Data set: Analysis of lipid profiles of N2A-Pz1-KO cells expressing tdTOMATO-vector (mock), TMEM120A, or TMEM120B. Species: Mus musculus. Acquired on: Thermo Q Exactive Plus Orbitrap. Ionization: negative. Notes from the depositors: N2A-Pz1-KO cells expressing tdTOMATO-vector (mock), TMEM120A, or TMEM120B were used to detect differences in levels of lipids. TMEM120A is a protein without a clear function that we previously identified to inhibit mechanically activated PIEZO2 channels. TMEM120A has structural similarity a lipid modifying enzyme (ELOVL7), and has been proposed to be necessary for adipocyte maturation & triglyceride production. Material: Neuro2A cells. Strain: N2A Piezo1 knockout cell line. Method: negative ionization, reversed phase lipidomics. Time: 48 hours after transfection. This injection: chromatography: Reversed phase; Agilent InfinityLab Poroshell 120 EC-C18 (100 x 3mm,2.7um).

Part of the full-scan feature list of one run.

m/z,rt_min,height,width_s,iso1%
221.0240,10.60,2.4e5,5,-
313.0785,10.60,8.2e4,8,-
523.2264,10.60,7.3e4,11,-
574.3128,10.60,6.6e4,8,-
608.3576,10.60,5.8e4,10,-
388.0296,10.61,6.1e4,32,-
509.3335,10.63,8.9e4,19,-
506.3091,10.63,8.1e4,12,-
1035.6428,10.63,7.4e4,14,49
239.0339,10.63,7.2e4,61,-
862.5098,10.63,6.5e4,13,-
1014.6647,10.63,6.5e4,9,-
589.3316,10.64,3.9e5,18,21
265.2173,10.64,1.3e5,14,20
671.3346,10.64,1.3e5,17,-
768.5063,10.64,9.0e4,18,-
834.3393,10.64,8.8e4,12,47
899.5089,10.64,7.5e4,8,46
753.3407,10.64,7.5e4,18,-
556.3412,10.65,2.6e5,16,33
564.2839,10.65,7.3e4,20,-
650.3438,10.65,6.9e4,18,-
311.2051,10.68,3.3e5,12,20
373.3072,10.68,1.4e5,13,22
591.3029,10.68,6.2e4,17,-
489.3434,10.71,6.9e4,17,-
814.4097,10.71,6.8e4,14,-
1015.7132,10.71,6.3e4,8,60
494.3509,10.71,6.2e4,3,-
732.4057,10.72,1.8e5,13,39
253.2086,10.72,8.4e4,7,-
635.4126,10.72,6.8e4,12,-
253.2100,10.74,1.5e5,6,21
642.4353,10.75,4.6e5,12,36
624.3885,10.75,2.4e5,12,36
494.3616,10.75,7.0e4,14,-
630.4143,10.75,6.2e4,10,-
650.4016,10.77,4.3e5,13,38
678.4368,10.77,1.4e5,15,41
596.3932,10.77,1.2e5,11,-
554.3830,10.77,1.1e5,13,-
359.2484,10.77,9.2e4,13,-
217.0348,10.78,5.2e5,18,-
422.3505,10.78,4.8e5,12,25
439.3067,10.78,2.2e5,19,31
634.4091,10.78,1.8e5,23,-
235.0225,10.78,1.5e5,89,-
369.2455,10.78,1.3e5,9,-
338.1949,10.78,9.6e4,13,-
417.2235,10.79,4.1e5,14,24
349.2052,10.79,2.7e5,9,-
393.2124,10.79,6.1e4,13,-
358.2454,10.81,5.8e5,13,-
315.2348,10.81,3.6e5,13,19
499.2265,10.81,2.1e5,14,26
389.2310,10.81,1.5e5,10,28
435.3328,10.81,1.1e5,9,-
643.5522,10.81,9.7e4,6,42
391.2621,10.81,9.3e4,11,-
314.2384,10.81,9.0e4,13,-
752.4749,10.81,8.8e4,12,49
311.1759,10.81,6.6e4,12,-
547.3072,10.81,6.4e4,9,53
464.3148,10.82,3.4e5,12,24
227.0541,10.82,3.0e5,32,-
299.2592,10.82,2.4e5,13,25
253.2119,10.82,2.0e5,9,-
253.2243,10.82,1.9e5,13,16
425.3041,10.82,1.6e5,11,-
581.2296,10.82,1.2e5,14,38
413.2525,10.82,1.2e5,10,-
233.0298,10.82,1.1e5,66,-
397.2361,10.82,8.6e4,15,36
253.0885,10.82,6.6e4,13,-
412.2561,10.82,6.4e4,10,-
357.2490,10.84,7.1e4,12,-
306.0451,10.85,1.9e5,69,-
630.3368,10.85,7.3e4,10,-
306.0265,10.85,6.7e4,28,-
511.3640,10.85,6.5e4,12,-
622.4094,10.85,5.6e4,12,-
548.3332,10.86,2.0e5,10,36
696.3486,10.86,8.5e4,13,-
473.2826,10.86,5.7e4,17,-
740.5093,10.88,3.8e5,12,44
614.3444,10.88,1.7e5,15,42
389.3273,10.88,1.1e5,11,-
221.0242,10.91,2.1e5,5,-
373.0105,10.91,1.3e5,64,-
203.0327,10.92,4.8e5,29,-
594.4140,10.92,6.9e4,14,-
405.2234,10.93,1.1e5,15,22
387.0262,10.94,4.1e5,66,-
347.2417,10.94,1.7e5,11,18
465.3228,10.94,6.0e4,9,-
323.2203,10.96,3.1e5,11,20
339.2329,10.96,6.4e4,16,-
837.4815,10.96,5.8e4,6,-
367.0388,10.97,1.6e5,36,-
782.5213,10.99,5.8e5,12,50
409.2360,10.99,5.7e5,12,-
346.2454,10.99,1.1e5,9,-
487.2266,10.99,7.5e4,9,-
479.3741,10.99,6.2e4,5,-
279.2228,11.00,5.5e5,11,-
766.5263,11.00,1.3e5,10,-
491.2390,11.00,1.3e5,8,35
349.1705,11.00,1.2e5,10,-
669.5674,11.00,1.0e5,8,-
412.2105,11.00,9.9e4,8,-
451.3196,11.00,5.9e4,8,-
432.2611,11.01,4.0e5,10,28
526.2453,11.01,1.7e5,15,-
511.2263,11.01,1.4e5,13,-
282.2408,11.01,1.4e5,9,-
361.1915,11.01,1.0e5,13,-
315.2093,11.03,1.9e5,13,-
365.2505,11.03,1.6e5,12,-
363.2095,11.03,1.4e5,7,-
711.4595,11.03,1.1e5,10,-
443.2276,11.03,1.1e5,11,-
447.2515,11.03,1.1e5,13,-
263.0373,11.03,5.7e4,71,-
279.3801,11.04,4.0e5,5,22
476.3673,11.04,3.3e5,13,19
607.4727,11.04,3.3e5,7,49
467.2386,11.04,3.1e5,12,33
491.3588,11.04,3.0e5,13,33
337.1914,11.04,2.5e5,13,-
279.2455,11.04,2.2e5,10,-
347.2201,11.04,2.1e5,11,-
410.2393,11.04,1.6e5,11,-
427.3045,11.04,1.5e5,9,-
270.2521,11.04,1.4e5,17,-
446.2135,11.04,1.2e5,11,-
631.4734,11.04,1.1e5,7,-
638.4403,11.04,1.0e5,9,-
252.9981,11.04,9.7e4,22,-
211.0976,11.04,9.2e4,13,-
521.4574,11.04,8.0e4,6,-
426.3078,11.04,7.6e4,12,-
267.1438,11.04,7.0e4,8,-
767.5298,11.04,6.8e4,6,-
236.0416,11.04,5.6e4,4,-
583.4730,11.06,5.9e5,9,42
340.2537,11.06,4.4e5,12,19
383.2648,11.06,3.5e5,13,28
745.4618,11.06,3.3e5,9,49
339.2539,11.06,1.8e5,12,-
419.1946,11.06,1.7e5,13,-
407.2647,11.06,1.7e5,12,-
827.4660,11.06,1.5e5,8,82
769.4636,11.06,1.5e5,7,-
473.3060,11.06,1.5e5,23,-
351.1676,11.06,1.1e5,10,-
433.2436,11.06,1.1e5,8,-
695.5842,11.06,1.0e5,9,-
635.2909,11.06,9.3e4,8,-
883.6806,11.06,8.5e4,7,-
283.2431,11.06,8.3e4,12,-
651.5560,11.06,8.3e4,8,-
418.2313,11.06,7.6e4,9,-
989.6841,11.06,7.5e4,6,-
669.2606,11.06,6.8e4,16,-
457.2562,11.06,6.7e4,5,-
391.2463,11.06,5.6e4,8,-
364.2103,11.07,3.3e5,13,27
419.2277,11.07,3.2e5,13,-
423.2516,11.07,3.2e5,13,-
606.4582,11.07,2.7e5,8,-
629.4552,11.07,2.3e5,9,52
377.2098,11.07,1.5e5,12,-
423.3843,11.07,1.4e5,13,-
965.6847,11.07,1.3e5,7,67
425.2694,11.07,1.3e5,11,-
403.2642,11.07,1.2e5,16,-
327.2539,11.07,1.2e5,8,-
587.2577,11.07,1.1e5,15,-
413.2495,11.07,1.0e5,11,-
423.2209,11.07,8.4e4,12,-
253.2137,11.07,7.8e4,8,-
267.0135,11.07,7.6e4,7,-
605.4548,11.08,4.2e5,10,-
580.3619,11.08,4.0e5,15,36
399.2207,11.08,2.8e5,9,-
687.4593,11.08,2.8e5,9,41
386.3275,11.08,2.0e5,11,22
520.3406,11.08,1.3e5,21,-
417.2677,11.08,1.0e5,7,-
608.2484,11.08,9.9e4,15,-
446.3308,11.08,7.7e4,13,-
431.2646,11.08,6.8e4,9,-
907.6796,11.08,5.8e4,7,-
808.5363,11.10,3.5e5,17,-
325.2745,11.10,1.8e5,7,-
339.2095,11.10,1.5e5,12,-
549.2417,11.10,1.3e5,14,-
367.2462,11.10,1.2e5,12,-
357.2452,11.10,1.1e5,11,-
259.2347,11.10,9.8e4,7,-
